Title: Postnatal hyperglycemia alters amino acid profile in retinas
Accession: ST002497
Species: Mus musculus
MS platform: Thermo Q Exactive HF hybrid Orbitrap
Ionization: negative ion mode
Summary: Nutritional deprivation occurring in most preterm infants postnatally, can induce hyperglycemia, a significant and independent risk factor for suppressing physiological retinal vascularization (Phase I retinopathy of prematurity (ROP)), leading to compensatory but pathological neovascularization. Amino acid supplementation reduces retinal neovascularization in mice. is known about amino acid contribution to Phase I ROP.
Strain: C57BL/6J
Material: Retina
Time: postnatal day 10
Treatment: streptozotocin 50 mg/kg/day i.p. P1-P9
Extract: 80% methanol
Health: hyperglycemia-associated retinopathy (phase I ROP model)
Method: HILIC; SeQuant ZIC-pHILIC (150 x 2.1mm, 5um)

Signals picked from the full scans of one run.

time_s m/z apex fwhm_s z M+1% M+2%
272 200.057 2.3e4 49 - - -
272 187.081 1.9e4 76 - - -
272 118.058 1.8e4 32 - - -
272 224.094 1.8e4 42 - - -
274 83.024 2.5e4 12 - - -
278 106.060 4.7e4 10 - - -
278 112.963 2.2e4 8 - - -
278 174.022 2.0e4 37 - - -
278 107.055 1.8e4 6 - - -
278 94.963 1.6e4 16 - - -
280 213.089 8.1e4 109 - - -
280 185.082 4.6e4 37 - - -
280 229.084 3.1e4 76 - - -
280 147.030 2.5e4 14 - - -
280 227.104 2.4e4 80 - - -
280 240.100 1.9e4 48 - - -
280 143.035 1.9e4 6 - - -
280 251.104 1.9e4 58 - - -
280 169.051 1.8e4 59 - - -
280 159.030 1.7e4 71 - - -
280 146.046 1.7e4 91 - - -
281 201.089 2.8e4 93 - - -
286 151.050 1.4e5 20 - - -
286 146.027 1.3e5 28 1 14 5
286 248.078 2.8e4 20 - - -
288 176.038 4.8e4 31 - - -
288 203.049 3.6e4 34 - - -
289 150.034 2.9e4 29 - - -
289 218.049 1.7e4 44 - - -
290 210.007 5.2e4 23 - - -
290 99.008 3.8e4 35 - - -
290 194.939 2.7e4 123 - - -
290 232.924 2.1e4 49 - - -
290 143.035 1.8e4 30 - - -
292 106.060 5.6e4 15 - - -
292 113.006 2.1e4 53 - - -
294 113.034 5.6e4 27 - - -
294 306.155 2.0e4 32 - - -
294 237.091 1.9e4 22 - - -
297 147.067 1.0e5 10 - - -
297 106.020 5.5e4 29 - - -
297 106.059 3.8e4 10 - - -
297 107.015 2.0e4 22 - - -
300 232.118 2.0e4 34 - - -
300 144.065 1.9e4 35 - - -
301 94.963 1.8e4 20 - - -
303 185.082 2.5e4 16 - - -
303 112.963 1.8e4 29 - - -
305 121.028 3.4e4 25 - - -
305 135.030 2.5e4 16 - - -
305 134.972 2.5e4 118 - - -
305 180.033 1.7e4 23 - - -
308 137.034 6.8e4 26 - - -
308 106.060 4.7e4 10 - - -
308 146.060 2.9e4 23 - - -
308 151.006 2.6e4 21 - - -
309 168.998 2.1e4 23 - - -
311 85.028 6.1e4 35 - - -
311 94.996 1.8e4 43 - - -
311 113.006 1.6e4 11 - - -
312 177.022 7.1e4 20 - - -
312 362.066 3.8e4 13 - - -
314 140.977 1.7e4 38 - - -
315 263.044 3.4e4 19 - - -
316 290.063 9.1e4 21 1 12 -
316 289.042 2.3e4 19 - - -
318 249.049 3.6e4 19 - - -
318 311.049 2.6e4 17 - - -
321 185.082 2.4e4 13 - - -
322 210.043 5.2e4 24 - - -
322 217.107 2.0e4 28 - - -
324 106.060 3.9e4 12 - - -
325 184.062 2.6e4 13 - - -
325 94.963 1.9e4 21 - - -
325 119.035 1.6e4 13 - - -
327 206.010 6.6e4 16 - - -
327 250.000 4.3e4 16 - - -
327 229.144 3.3e4 33 - - -
327 271.982 3.0e4 14 - - -
328 204.066 8.1e4 19 - - -
328 339.983 7.3e4 15 1 9 -
328 355.025 2.8e4 14 - - -
329 121.028 3.5e4 11 - - -
331 106.020 4.6e4 9 - - -
331 165.978 3.9e4 20 - - -
331 311.974 3.2e4 18 - - -
331 114.067 1.9e4 29 - - -
331 151.011 1.9e4 13 - - -
332 106.059 4.2e4 8 - - -
332 135.030 2.7e4 24 - - -
333 134.073 5.4e4 6 - - -
333 167.016 2.7e4 19 - - -
334 252.087 8.2e4 26 1 12 -
334 455.097 3.8e4 10 - - -
334 186.149 1.7e4 20 - - -
336 162.022 6.6e4 24 - - -
336 106.020 6.0e4 13 - - -
336 394.035 4.2e4 35 - - -
336 292.140 3.1e4 24 - - -
336 188.093 2.6e4 21 - - -
